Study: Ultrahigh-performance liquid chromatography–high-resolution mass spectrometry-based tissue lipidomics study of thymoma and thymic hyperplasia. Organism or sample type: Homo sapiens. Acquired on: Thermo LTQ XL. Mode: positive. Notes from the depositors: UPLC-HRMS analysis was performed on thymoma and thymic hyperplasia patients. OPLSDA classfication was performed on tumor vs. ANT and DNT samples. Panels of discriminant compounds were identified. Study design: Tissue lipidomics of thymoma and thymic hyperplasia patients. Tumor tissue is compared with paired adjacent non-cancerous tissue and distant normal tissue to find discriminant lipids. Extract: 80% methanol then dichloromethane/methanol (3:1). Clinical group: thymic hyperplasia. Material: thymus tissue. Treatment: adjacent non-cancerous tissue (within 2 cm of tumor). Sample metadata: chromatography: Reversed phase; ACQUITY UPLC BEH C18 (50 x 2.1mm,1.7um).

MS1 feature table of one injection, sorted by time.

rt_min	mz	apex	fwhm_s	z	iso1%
6.72	758.314	1.7e4	4	-	-
6.72	758.202	1.5e4	10	1	55
6.72	800.703	1.5e4	48	-	-
6.72	813.544	1.1e4	12	-	-
6.72	759.079	1.0e4	9	3	135
6.72	761.079	7.1e3	11	-	-
6.73	758.511	8.6e4	6	1	47
6.73	758.429	4.1e4	10	3	88
6.73	784.629	3.6e4	13	-	-
6.73	842.519	2.0e4	14	1	53
6.73	429.350	1.7e4	10	-	-
6.73	777.541	1.7e4	13	-	-
6.73	782.503	1.4e4	15	-	-
6.73	966.031	1.4e4	9	-	-
6.73	758.968	1.3e4	7	-	-
6.73	759.169	1.1e4	13	-	-
6.73	759.273	1.1e4	7	-	-
6.73	315.442	1.1e4	9	-	-
6.73	682.558	9.8e3	16	-	-
6.73	784.466	7.3e3	7	-	-
6.75	690.506	2.4e4	10	-	-
6.75	759.664	2.0e4	6	-	-
6.75	820.583	1.8e4	12	1	72
6.75	808.555	1.7e4	31	-	-
6.75	223.149	1.2e4	15	-	-
6.75	384.337	1.0e4	9	-	-
6.75	760.182	9.6e3	9	2	120
6.75	782.663	8.5e3	7	-	-
6.76	784.557	6.5e4	13	-	-
6.76	782.543	4.7e4	13	1	53
6.76	198.305	3.8e4	16	-	-
6.76	717.590	2.4e4	9	-	-
6.76	758.786	1.4e4	16	-	-
6.76	758.822	1.3e4	4	-	-
6.76	198.387	9.7e3	17	-	-
6.78	758.464	2.7e4	11	-	-
6.78	784.516	2.2e4	16	1	52
6.78	758.329	2.1e4	13	-	-
6.78	743.533	2.1e4	9	-	-
6.78	187.126	1.4e4	14	-	-
6.78	836.622	1.3e4	6	-	-
6.78	758.898	1.3e4	13	-	-
6.78	784.448	9.1e3	7	-	-
6.78	200.185	8.2e3	17	-	-
6.78	793.215	7.2e3	17	-	-
6.79	784.619	6.2e4	5	1	48
6.79	784.505	1.7e4	7	-	-
6.79	808.622	1.4e4	19	-	-
6.79	782.647	1.4e4	16	-	-
6.79	822.539	1.0e4	10	-	-
6.79	691.510	1.0e4	10	-	-
6.79	782.478	7.5e3	9	-	-
6.81	784.546	5.6e4	11	1	50
6.81	198.307	3.8e4	6	-	-
6.81	782.532	3.7e4	11	-	-
6.81	784.527	2.5e4	6	1	37
6.81	784.657	2.4e4	4	-	-
6.81	429.364	1.9e4	14	-	-
6.81	759.499	1.6e4	4	-	-
6.81	736.586	1.3e4	13	-	-
6.81	192.856	7.8e3	10	-	-
6.82	854.573	7.8e4	9	1	44
6.82	705.556	1.5e4	9	-	-
6.82	790.549	1.0e4	8	-	-
6.84	705.619	2.1e4	12	-	-
6.84	740.556	1.3e4	4	1	61
6.84	784.477	1.1e4	13	-	-
6.84	205.075	8.4e3	10	-	-
6.84	618.286	7.9e3	20	-	-
6.85	784.691	1.6e4	12	-	-
6.85	767.560	1.6e4	5	-	-
6.87	794.607	9.2e3	11	-	-
6.87	151.035	8.8e3	35	-	-
6.88	782.618	1.8e4	11	1	60
6.88	905.552	1.3e4	12	-	-
6.88	384.335	1.3e4	15	-	-
6.88	783.540	1.1e4	12	-	-
6.88	706.565	9.4e3	6	-	-
6.88	784.458	8.5e3	7	-	-
6.90	864.640	2.0e4	10	1	47
6.90	908.600	1.4e4	14	-	-
6.90	428.336	8.8e3	8	-	-
6.90	200.174	8.4e3	12	-	-
6.91	887.563	4.0e4	15	1	69
6.91	794.593	1.4e4	11	-	-
6.91	226.151	1.0e4	13	-	-
6.91	758.837	8.9e3	13	-	-
6.91	769.592	8.3e3	5	-	-
6.91	838.560	7.5e3	6	-	-
6.93	627.534	4.7e4	13	1	45
6.93	957.525	1.8e4	14	1	65
6.93	705.570	1.8e4	14	-	-
6.93	660.556	1.1e4	6	-	-
6.94	759.549	3.9e4	5	-	-
6.94	100.735	3.8e4	7	-	-
6.94	909.544	3.2e4	12	1	45
6.94	758.671	2.3e4	15	-	-
6.94	925.509	1.2e4	11	1	40
6.94	876.558	8.1e3	14	-	-
6.94	758.386	7.8e3	12	-	-
6.96	759.603	4.1e4	14	-	-
6.96	904.558	3.2e4	13	1	53
6.96	904.638	3.1e4	11	1	45
6.96	904.546	2.2e4	12	-	-
6.96	759.638	1.9e4	10	-	-
6.96	758.698	1.5e4	14	-	-
6.96	904.675	1.4e4	12	-	-
6.96	384.357	1.3e4	39	-	-
6.96	338.329	1.2e4	10	-	-
6.96	384.337	1.2e4	20	-	-
6.96	782.636	1.0e4	5	-	-
6.97	930.604	6.1e4	15	1	58
6.97	690.543	5.1e4	10	1	40
6.97	933.624	1.6e4	12	-	-
6.97	225.149	9.9e3	5	-	-
6.99	524.503	6.8e4	8	1	35
6.99	904.503	1.3e4	4	-	-
6.99	758.752	9.1e3	15	-	-
6.99	758.820	8.5e3	5	-	-
7.00	758.518	3.5e4	5	-	-
7.00	759.650	1.7e4	12	-	-
7.00	904.693	1.0e4	9	-	-
7.00	808.511	7.9e3	7	-	-
7.02	758.609	8.1e4	19	-	-
7.02	200.178	2.0e4	14	-	-
7.02	429.373	1.8e4	11	-	-
7.02	760.605	1.0e4	18	-	-
7.02	905.645	9.2e3	7	-	-
7.02	703.548	7.6e3	8	-	-
7.03	758.538	8.7e4	17	1	51
7.03	758.703	1.3e4	10	1	53
7.03	709.514	1.1e4	9	-	-
7.03	338.334	9.5e3	23	-	-
7.03	808.630	9.1e3	11	-	-
7.05	758.686	1.2e4	16	-	-
7.05	238.095	9.2e3	27	-	-
7.06	888.580	8.8e3	8	-	-
7.08	760.615	1.1e4	10	-	-
7.09	758.464	1.5e4	10	-	-
7.09	748.554	1.2e4	12	-	-
7.09	759.486	9.3e3	10	-	-
7.09	758.790	9.0e3	7	-	-
7.09	770.508	8.1e3	8	-	-
7.11	785.555	3.5e4	5	1	28
7.11	784.532	3.3e4	13	-	-
7.11	784.639	2.9e4	13	-	-
7.11	784.439	1.0e4	7	-	-
7.11	786.614	8.5e3	8	-	-
7.11	1167.922	8.1e3	8	-	-
7.12	784.625	6.1e4	7	-	-
7.12	784.685	1.7e4	17	1	58
7.12	429.382	1.4e4	25	-	-
7.14	822.539	1.5e4	13	-	-
7.14	784.381	8.6e3	7	3	165
7.15	785.664	1.2e4	16	-	-
7.15	766.510	1.1e4	13	-	-
7.15	788.559	9.5e3	7	-	-
7.15	575.481	9.2e3	13	-	-
7.15	766.519	8.8e3	11	-	-
7.15	618.304	8.5e3	11	-	-
7.17	196.149	2.1e4	15	-	-
7.17	200.180	1.3e4	9	-	-
7.17	966.098	1.2e4	11	-	-
7.17	196.399	1.0e4	13	-	-
7.17	795.574	9.9e3	6	-	-
7.17	766.639	9.1e3	10	-	-
7.17	723.563	8.5e3	12	-	-
7.17	900.556	8.1e3	15	-	-
7.18	784.624	6.5e4	8	1	50
7.18	784.540	3.5e4	14	1	59
7.18	758.527	2.4e4	11	-	-
7.18	784.698	1.8e4	6	1	47
7.18	784.468	1.2e4	14	-	-
7.18	784.407	1.2e4	9	-	-
7.18	706.611	1.1e4	19	-	-
7.18	781.561	1.1e4	9	-	-
7.18	818.567	9.6e3	10	-	-
7.18	759.473	8.4e3	15	-	-
7.18	785.501	8.0e3	6	-	-
7.18	902.575	7.8e3	27	-	-
7.20	785.566	4.0e4	14	-	-
7.20	784.519	3.0e4	13	1	45
7.20	198.306	2.8e4	5	-	-
7.20	785.519	1.7e4	12	1	35
7.20	785.642	1.5e4	14	-	-
7.20	784.675	1.4e4	10	-	-
7.20	627.501	8.9e3	14	-	-
7.21	784.707	1.2e4	19	-	-
7.21	227.164	8.5e3	24	-	-
7.21	764.536	8.4e3	12	-	-
7.21	928.589	7.9e3	32	-	-
7.23	682.539	1.1e4	11	-	-
7.23	823.541	1.0e4	13	-	-
7.23	966.108	9.5e3	17	-	-
7.23	804.546	8.0e3	5	-	-
7.23	834.525	7.9e3	13	-	-
7.23	618.311	7.4e3	17	-	-
7.24	784.695	1.6e4	14	-	-
7.24	428.336	9.1e3	41	-	-
7.24	810.546	7.6e3	7	-	-
7.26	692.558	5.7e4	13	1	43
7.26	904.616	1.3e4	8	-	-
7.26	833.585	1.0e4	22	-	-
7.26	783.595	1.0e4	10	-	-
7.26	554.513	8.3e3	8	-	-
7.26	793.569	8.1e3	5	-	-
7.26	577.482	7.8e3	17	-	-
7.26	423.306	7.7e3	22	-	-
7.26	899.533	7.3e3	12	-	-
7.27	386.353	2.9e4	73	-	-
7.27	189.097	8.3e3	27	-	-
7.30	200.174	1.6e4	7	-	-
7.30	338.328	1.1e4	16	-	-
7.32	813.607	3.7e4	13	1	16
7.32	810.565	1.5e4	12	1	55
7.32	564.388	7.1e3	9	-	-
7.33	184.073	1.0e4	10	-	-
7.33	267.983	8.2e3	51	-	-
7.36	784.623	3.6e4	15	-	-
7.36	113.107	1.5e4	57	-	-
7.36	758.626	1.0e4	8	-	-
7.36	468.477	9.2e3	7	-	-
7.38	406.329	7.2e4	21	-	-
7.38	822.598	3.4e4	16	1	51
7.38	758.547	2.7e4	6	-	-
7.38	228.196	2.4e4	38	-	-
7.38	384.337	1.7e4	24	-	-
7.38	384.358	1.6e4	29	-	-
7.38	256.264	7.8e3	17	-	-
7.40	422.302	2.8e4	25	-	-
7.40	116.143	1.9e4	29	-	-
7.40	443.395	9.2e3	13	-	-
7.40	205.075	7.2e3	38	-	-
7.41	800.556	1.2e4	12	1	63
7.41	457.435	7.1e3	35	-	-
7.43	768.563	1.6e4	6	1	57
7.44	338.342	9.1e4	53	-	-
7.44	407.332	1.2e4	29	-	-
7.44	784.636	1.2e4	19	1	60
7.44	768.688	1.1e4	23	-	-
7.44	742.520	9.6e3	12	-	-
7.44	436.341	8.4e3	16	-	-
7.44	556.493	8.0e3	17	-	-
7.46	702.588	2.4e4	11	-	-
7.46	137.045	9.4e3	38	-	-
7.46	768.522	7.8e3	7	-	-
7.47	886.630	6.2e4	11	1	59
7.47	103.131	2.0e4	19	-	-
7.49	791.573	1.1e4	4	-	-
7.49	120.044	8.8e3	36	-	-
7.49	244.191	7.2e3	70	-	-
7.50	568.566	4.1e4	9	1	37
7.50	769.569	1.1e4	8	1	48
7.50	427.389	8.8e3	11	-	-
7.52	768.620	1.9e4	18	-	-
7.52	780.634	8.0e3	39	-	-
7.52	766.608	7.5e3	11	-	-
7.53	103.123	1.3e4	8	-	-
7.53	384.333	1.2e4	8	1	39
7.53	743.601	1.2e4	13	-	-
7.53	788.571	9.6e3	8	-	-
7.53	100.623	8.9e3	12	-	-
7.55	768.625	2.0e4	10	-	-
7.55	785.625	1.2e4	7	-	-
7.55	356.352	1.2e4	66	-	-
7.55	764.556	1.1e4	14	1	61
7.55	742.623	1.1e4	8	-	-
7.55	816.587	1.1e4	6	-	-
7.55	786.612	1.0e4	14	-	-
7.55	768.639	1.0e4	15	1	42
7.57	198.308	2.3e4	19	-	-
7.57	758.534	1.3e4	6	-	-
7.57	785.551	1.3e4	6	-	-
7.57	815.563	7.3e3	14	-	-
7.58	189.102	3.2e4	35	-	-
7.58	768.565	2.4e4	6	-	-
7.58	412.378	1.5e4	37	-	-
7.58	854.573	1.3e4	24	-	-
7.58	356.316	1.1e4	44	-	-
7.58	280.163	7.8e3	12	-	-
7.60	522.523	2.6e4	10	1	23
7.60	767.686	1.7e4	33	1	55
7.60	758.601	1.4e4	24	-	-
7.60	384.337	1.3e4	13	-	-
7.60	742.513	9.6e3	8	-	-
7.60	769.628	9.2e3	9	-	-
7.60	794.538	7.8e3	9	-	-
7.60	114.091	7.4e3	22	-	-
7.61	429.395	1.3e4	16	-	-
7.61	338.332	1.1e4	7	-	-
7.63	810.543	1.0e4	7	-	-
7.63	810.657	9.4e3	7	-	-
7.63	758.608	8.4e3	6	-	-
7.64	718.575	7.1e4	34	1	37
7.64	198.310	2.6e4	8	-	-
7.64	200.180	1.3e4	19	-	-
7.64	603.510	7.5e3	13	-	-
7.66	724.589	2.2e4	6	1	37
7.66	724.463	2.1e4	12	1	49
7.66	832.582	1.3e4	19	-	-
7.66	840.495	1.0e4	19	-	-
7.67	746.509	3.1e4	15	1	41
7.67	724.573	2.2e4	13	-	-
7.67	784.625	1.4e4	7	-	-
7.67	724.610	1.1e4	13	-	-
7.67	812.501	7.5e3	9	-	-
7.69	820.620	7.1e4	29	-	-
7.69	725.513	2.4e4	6	-	-
7.69	810.641	1.6e4	23	1	51
7.69	834.645	1.1e4	13	-	-
7.69	725.454	7.5e3	8	-	-
7.69	703.593	7.3e3	5	-	-
7.70	181.134	1.6e4	15	-	-
7.70	810.552	1.3e4	7	-	-
7.70	750.580	1.3e4	5	-	-
7.70	429.373	8.6e3	28	-	-
7.72	888.567	7.9e3	15	-	-
7.72	336.326	7.7e3	37	-	-
7.72	202.653	7.7e3	12	-	-
7.73	837.600	1.2e4	6	-	-
7.73	601.491	7.9e3	22	-	-
7.73	603.486	7.7e3	25	-	-
7.75	198.312	2.9e4	10	-	-
7.75	724.581	2.5e4	15	1	44
7.75	724.473	2.4e4	5	1	45
7.75	674.512	2.1e4	12	1	39
7.75	724.595	1.7e4	14	-	-
7.75	724.425	1.2e4	12	-	-
7.75	839.624	1.0e4	18	-	-
7.75	833.584	9.4e3	10	-	-
7.75	732.531	7.7e3	11	-	-
7.76	821.623	4.0e4	27	1	32
7.76	725.567	1.5e4	9	-	-
7.76	750.597	1.2e4	10	-	-
7.76	750.484	1.2e4	10	-	-
7.76	810.667	9.6e3	10	-	-
7.76	800.606	7.8e3	13	-	-
7.76	810.520	7.7e3	6	-	-
7.78	810.569	2.1e4	19	-	-
7.78	788.564	1.5e4	6	-	-
7.78	887.562	1.4e4	21	-	-
7.78	594.581	1.2e4	10	1	46
7.78	834.567	1.1e4	13	-	-
7.78	856.582	9.4e3	13	-	-
7.79	665.460	6.7e4	11	-	-
7.79	680.429	1.9e4	12	-	-
7.79	834.629	9.6e3	10	-	-
7.79	720.579	8.9e3	26	-	-
7.79	814.613	8.6e3	6	-	-
7.79	496.238	8.3e3	24	-	-
7.79	707.520	8.0e3	11	-	-
7.79	618.331	7.9e3	20	-	-
7.81	736.542	5.1e4	14	-	-
7.81	116.070	3.1e4	49	-	-
7.81	780.589	2.9e4	13	1	50
7.81	930.604	2.7e4	15	1	56
7.81	200.177	2.3e4	20	-	-
7.81	724.487	1.6e4	5	-	-
7.81	851.546	1.1e4	10	-	-
7.81	707.491	9.5e3	10	-	-
7.81	104.107	8.4e3	24	-	-
7.81	603.500	7.7e3	5	-	-
7.82	685.434	3.7e4	11	1	50
7.82	198.308	3.2e4	15	-	-
7.82	731.490	3.1e4	11	-	-
7.82	551.298	2.0e4	29	-	-
7.82	681.515	1.9e4	13	-	-
7.82	170.122	1.4e4	11	-	-
7.82	100.735	1.3e4	5	-	-
7.82	750.500	1.2e4	11	-	-
7.82	770.574	9.3e3	9	-	-
7.82	722.500	9.2e3	12	-	-
7.82	332.331	8.6e3	84	-	-
7.82	149.216	8.4e3	8	-	-
7.82	780.633	7.5e3	15	-	-
7.82	315.477	7.5e3	14	-	-
7.82	819.607	7.3e3	16	-	-
7.84	754.537	6.9e4	12	1	53
7.84	764.573	5.9e4	13	1	51
7.84	750.580	2.4e4	14	-	-
7.84	384.335	1.7e4	11	-	-
7.84	744.555	1.3e4	15	-	-
7.84	722.524	1.2e4	15	-	-
7.84	966.144	1.2e4	21	-	-
7.84	694.495	9.8e3	8	-	-
7.84	705.576	9.6e3	24	-	-
7.84	1091.848	8.3e3	11	-	-
7.84	218.139	8.2e3	22	-	-
7.84	811.642	8.0e3	5	-	-
7.84	443.394	7.9e3	17	-	-
7.84	242.175	7.5e3	53	-	-
7.84	684.493	7.5e3	15	-	-
7.84	608.370	7.4e3	15	-	-
7.85	582.509	9.2e4	10	1	29
7.85	680.502	6.1e4	10	1	40
7.85	680.454	4.7e4	9	1	43
7.85	701.409	4.6e4	12	1	37
7.85	737.546	2.4e4	14	1	27
7.85	681.456	1.9e4	9	-	-
7.85	780.551	1.6e4	15	-	-
